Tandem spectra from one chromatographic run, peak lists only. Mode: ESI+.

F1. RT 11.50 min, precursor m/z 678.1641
117.093:18 337.107:45 365.137:100 366.140:16 409.271:24 438.293:24 447.294:26 467.311:16 496.339:18 505.338:19

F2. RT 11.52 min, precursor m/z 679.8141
337.105:48 365.139:100 366.141:24 389.255:25 409.270:24 438.289:24 447.294:31 467.308:23 496.332:28 505.338:23

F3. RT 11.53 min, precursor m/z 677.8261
117.091:20 337.105:49 365.137:100 366.142:20 380.250:16 389.253:21 409.267:21 438.289:25 447.297:25 467.313:17

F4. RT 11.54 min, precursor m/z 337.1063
189.008:4 335.183:11 337.107:100

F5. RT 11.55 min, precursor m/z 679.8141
117.092:29 337.107:49 365.138:100 366.143:28 380.247:25 389.251:24 409.271:35 438.291:26 447.294:29 505.336:28

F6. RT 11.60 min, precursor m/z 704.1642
115.075:7 175.133:5 290.158:5 365.138:100 366.141:15 409.274:4 447.297:8 467.313:6 503.305:4 505.331:5

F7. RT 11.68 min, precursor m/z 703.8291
365.138:100 366.137:17 380.245:14 389.254:14 409.273:14 438.291:22 505.341:15 563.375:14 621.416:15 679.462:15

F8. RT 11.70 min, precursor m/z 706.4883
117.093:5 365.137:46 366.140:9 389.253:6 438.295:5 447.294:7 467.312:6 496.331:6 679.459:6 706.487:100

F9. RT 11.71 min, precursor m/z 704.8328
365.138:100 389.260:14 409.268:12 438.288:22 447.293:17 467.311:15 467.810:14 496.333:17 621.420:14 679.464:19

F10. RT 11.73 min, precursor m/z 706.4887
117.091:5 365.138:33 366.143:7 409.269:6 438.290:6 447.296:5 496.336:6 525.352:6 679.463:5 706.488:100

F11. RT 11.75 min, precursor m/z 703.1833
117.092:65 365.137:100 409.269:57 438.291:61 447.294:58 467.311:48 496.335:51 505.339:63 621.417:43 679.462:55

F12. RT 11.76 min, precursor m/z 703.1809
365.135:100 380.247:52 409.270:58 447.294:65 467.313:70 467.812:50 496.331:71 505.337:57 621.417:47 679.460:49

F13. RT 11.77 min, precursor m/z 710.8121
174.075:5 365.138:68 366.139:20 679.462:7 706.822:22 707.159:100 707.489:59 707.833:17 708.161:8 710.809:9

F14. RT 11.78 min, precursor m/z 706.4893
365.137:12 389.253:5 409.271:5 438.291:6 447.292:5 467.309:6 505.338:5 621.419:4 679.463:6 706.487:100

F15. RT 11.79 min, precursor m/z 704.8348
117.092:43 365.136:100 409.267:51 438.291:54 447.296:52 467.309:44 496.332:37 505.337:38 621.420:35 679.464:48

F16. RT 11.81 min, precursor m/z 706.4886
365.138:10 380.248:5 409.270:5 438.293:5 447.296:6 467.311:6 496.334:5 505.333:4 679.461:4 706.488:100

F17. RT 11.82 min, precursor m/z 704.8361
365.138:100 380.248:43 409.269:53 438.290:54 447.293:57 467.312:55 496.331:45 505.337:53 621.423:45 679.465:50

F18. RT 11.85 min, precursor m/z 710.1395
365.139:17 366.143:5 706.152:9 706.487:100 706.823:99 707.156:58 707.489:20 707.826:7

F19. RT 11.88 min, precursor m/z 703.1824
365.137:54 409.268:75 438.290:71 447.294:63 467.313:100 496.331:67 505.337:69 563.375:54 621.420:59 679.465:57

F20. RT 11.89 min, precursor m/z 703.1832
365.137:75 380.248:61 389.252:72 409.270:86 438.289:91 447.295:100 467.309:87 496.333:68 621.420:67 679.463:63

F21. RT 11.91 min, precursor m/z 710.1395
365.138:17 366.142:4 706.154:9 706.489:90 706.822:100 707.157:63 707.492:20 707.822:9

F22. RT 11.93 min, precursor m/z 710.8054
365.139:38 366.141:10 367.147:6 621.425:4 679.467:5 706.820:16 707.157:100 707.490:59 707.824:19 708.163:6

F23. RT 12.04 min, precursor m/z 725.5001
175.134:7 380.749:7 389.252:5 409.269:6 438.290:8 467.309:7 496.331:6 525.346:5 679.465:4 725.500:100

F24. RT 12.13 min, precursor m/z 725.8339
380.246:3 409.271:3 438.288:5 447.291:4 496.331:4 554.371:4 621.424:3 724.002:4 724.248:7 725.835:100

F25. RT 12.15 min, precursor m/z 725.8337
409.267:4 438.285:5 447.293:3 467.310:4 496.331:3 525.346:3 706.154:3 724.002:4 724.248:7 725.833:100

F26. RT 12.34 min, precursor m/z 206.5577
77.039:14 84.960:20 95.049:16 105.034:100 132.973:6 150.984:41 168.995:28 179.004:20 194.976:7 197.014:13

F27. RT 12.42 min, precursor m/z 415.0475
105.033:42 149.059:100 150.063:12 150.985:13 195.010:10 212.987:20 239.001:22 257.012:6 265.018:9 283.028:28

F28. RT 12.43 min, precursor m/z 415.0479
105.033:35 149.060:100 150.063:8 150.985:10 195.011:8 212.985:15 239.000:18 265.016:5 283.026:25 284.029:5

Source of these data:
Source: Homo sapiens
Mass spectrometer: maXis
Preparation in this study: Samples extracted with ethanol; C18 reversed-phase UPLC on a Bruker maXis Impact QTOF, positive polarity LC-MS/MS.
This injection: clinical group: healthy late preterm infant; material: oral cavity swab; method: C18 RP-UPLC maXis Impact positive mode
Repository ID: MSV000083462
